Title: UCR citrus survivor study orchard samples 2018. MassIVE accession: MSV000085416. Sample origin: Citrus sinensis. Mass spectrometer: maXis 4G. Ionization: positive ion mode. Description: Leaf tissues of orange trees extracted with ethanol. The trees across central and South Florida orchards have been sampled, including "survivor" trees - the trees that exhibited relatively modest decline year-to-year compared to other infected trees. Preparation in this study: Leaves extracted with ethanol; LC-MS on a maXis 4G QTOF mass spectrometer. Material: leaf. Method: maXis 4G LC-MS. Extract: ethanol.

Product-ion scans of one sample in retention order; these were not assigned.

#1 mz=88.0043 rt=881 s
77.999/10000
82.996/4713
85.010/1396
84.010/922
77.001/848
80.936/623

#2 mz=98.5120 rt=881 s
87.004/10000
96.010/6094
97.009/1742
88.004/1732
78.000/1077
82.997/517
88.035/433
89.087/433
90.001/349
95.010/349
78.997/338
84.945/275
75.937/232

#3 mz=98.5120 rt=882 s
87.004/10000
96.009/8384
97.010/2162
77.998/1320
88.005/1293
95.011/435
82.962/233
79.018/228
86.891/207

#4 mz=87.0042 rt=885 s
78.001/10000
84.015/5311

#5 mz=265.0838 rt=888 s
265.088/10000
141.024/5425
177.045/4614
218.073/3884
172.048/2578
206.863/1923
180.087/1808
223.088/1808
157.061/1769
246.047/1577
195.048/1500
146.953/1461
228.082/1461
203.062/1384

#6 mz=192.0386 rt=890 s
128.951/10000
181.034/5083
172.026/3677
135.051/3242
184.050/3188
185.059/2810
168.963/2542
175.038/2542
190.109/2542
188.043/2433
131.046/2378
133.957/2271
134.021/2271
171.997/2217

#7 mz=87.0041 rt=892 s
87.003/10000
84.013/6057
79.940/3943

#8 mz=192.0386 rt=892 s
192.038/10000
128.951/7378
160.017/4604
146.960/4258
164.981/3516
189.045/2673
172.029/2573
131.976/2524
167.030/2524
158.917/2476
185.059/2476
182.047/2377
108.959/2129
152.030/2129

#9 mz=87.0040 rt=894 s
87.005/10000
77.000/2957
85.008/2767
77.031/2265
84.013/692

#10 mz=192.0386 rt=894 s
146.960/10000
192.040/9141
128.949/8643
172.027/8643
164.980/6216
160.018/5215
122.018/5142
97.969/5000
125.003/4714
170.976/4644
187.039/4500
190.032/4500
167.970/4358
159.048/3999

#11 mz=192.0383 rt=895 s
128.950/10000
192.037/7998
141.960/7310
170.975/7173
131.049/6758
164.984/6206
189.050/5171
172.029/4827
146.961/4758
148.989/4414
181.039/4138
131.973/3931
89.937/3518
123.965/3518

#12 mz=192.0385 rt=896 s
192.039/10000
128.951/9810
181.026/8276
146.962/7944
185.059/7607
160.018/5166
125.001/4353
189.052/4258
151.939/3350
88.968/3206
185.963/2966
186.065/2917
140.953/2440
149.985/2345

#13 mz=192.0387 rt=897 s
192.040/10000
128.950/6235
185.057/4448
167.025/4116
190.088/4028
172.024/3101
189.052/2698
179.035/2556
131.050/2505
146.965/2277
170.041/2014
181.033/1874
180.050/1752
160.018/1647

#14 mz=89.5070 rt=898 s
87.005/10000
77.998/1053
81.938/742
82.998/508
86.007/482
81.998/353
77.973/259

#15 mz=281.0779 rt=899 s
281.075/10000
141.069/3232
235.933/2319
215.796/1901
273.074/1863
83.930/1825
97.974/1787
258.057/1597
79.052/1559
89.037/1521
183.022/1406
218.925/1406
249.911/1406
261.081/1406

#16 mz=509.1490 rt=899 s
281.080/10000
251.069/5264
265.084/2323
299.088/1787
282.083/1274
252.074/755
267.098/543
269.077/536
401.110/500
213.055/487
386.121/275
300.092/271
259.095/255
285.104/229

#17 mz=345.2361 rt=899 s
185.059/10000
243.177/9971
213.056/8237
125.058/6147
214.057/3940
81.033/2418
245.084/2059
329.005/2030
91.055/1731
203.189/1642
129.073/1462
81.073/1403
180.888/1313
278.893/1284

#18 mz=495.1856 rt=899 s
265.084/10000
267.101/2356
251.067/2209
266.087/1790
213.057/446
269.080/371
252.072/358
243.065/286
229.088/255
214.055/237
268.103/229
259.105/211

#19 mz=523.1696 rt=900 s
265.084/10000
281.080/3076
267.103/1792
266.090/1597
299.089/850
243.064/801
228.083/599
259.094/453
283.084/440
411.134/392
215.070/379
213.057/367
211.076/361
300.096/361

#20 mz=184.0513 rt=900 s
141.959/10000
159.969/5415
97.969/3923
113.963/1697
163.940/1530
128.949/903
142.961/782
172.025/721
145.931/556
140.953/541
131.974/403
143.957/354
161.969/354
181.031/311

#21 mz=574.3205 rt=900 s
345.241/10000
349.144/5347
243.174/3579
125.055/1232
350.146/1232
346.246/912
251.070/857
213.053/826
81.068/441
81.033/365
95.087/324
348.045/320
311.127/314
347.020/314

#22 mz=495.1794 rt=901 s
265.083/10000
251.070/3411
267.099/2605
266.087/2190
213.054/754
269.080/725
268.096/696
252.073/682
285.108/345
384.114/237
211.067/230
215.067/208
229.087/208
228.076/205

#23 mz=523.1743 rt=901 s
265.084/10000
281.079/5190
267.100/1702
266.092/914
299.091/830
282.085/641
243.064/623
268.101/623
259.103/480
280.134/457
175.037/409
198.065/380
295.159/368
213.058/362
